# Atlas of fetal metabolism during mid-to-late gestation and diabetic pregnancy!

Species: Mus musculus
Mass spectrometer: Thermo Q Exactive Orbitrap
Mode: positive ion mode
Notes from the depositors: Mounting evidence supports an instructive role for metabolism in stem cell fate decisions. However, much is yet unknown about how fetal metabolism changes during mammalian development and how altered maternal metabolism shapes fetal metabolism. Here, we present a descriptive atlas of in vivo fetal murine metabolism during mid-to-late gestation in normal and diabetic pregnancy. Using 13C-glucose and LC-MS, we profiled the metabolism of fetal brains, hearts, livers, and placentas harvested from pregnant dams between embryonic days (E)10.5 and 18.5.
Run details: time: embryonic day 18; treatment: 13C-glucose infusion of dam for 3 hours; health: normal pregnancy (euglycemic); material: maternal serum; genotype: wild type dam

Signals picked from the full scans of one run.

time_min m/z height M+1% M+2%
23.98 300.927 5.7e3 - -
24.04 284.284 3.6e3 - -
24.11 874.782 9.1e3 75 -
24.23 876.795 6.1e3 58 -
24.28 212.072 7.0e3 - -
24.28 200.172 4.8e3 - -
24.28 495.932 3.8e3 - -
24.28 324.143 3.4e3 - -
24.28 195.137 3.4e3 - -
24.34 245.210 4.3e3 - -
24.34 361.211 3.6e3 - -
24.34 257.266 3.5e3 - -
24.34 319.165 3.2e3 - -
24.47 331.172 5.1e3 - -
24.59 192.138 4.4e3 - -
24.59 211.096 3.6e3 - -
24.65 212.105 1.7e4 - -
24.65 171.120 5.8e3 - -
24.65 239.237 5.3e3 - -
24.65 355.287 4.5e3 - -
24.65 152.070 4.4e3 - -
24.65 232.190 4.2e3 - -
24.65 237.185 3.9e3 - -
24.65 380.335 3.8e3 - -
24.65 159.065 3.8e3 - -
24.71 327.076 4.7e3 - -
24.71 209.060 4.6e3 - -
24.71 209.194 4.4e3 - -
24.71 140.070 4.0e3 - -
24.71 257.221 3.8e3 - -
24.71 264.252 3.7e3 - -
24.71 129.066 3.6e3 - -
24.77 324.143 4.7e3 - -
24.77 226.122 4.3e3 - -
24.77 344.033 3.7e3 - -
24.77 515.986 3.5e3 - -
24.89 258.278 6.5e3 - -
24.89 241.179 4.2e3 - -
24.89 309.180 4.1e3 - -
24.95 212.014 2.8e4 - -
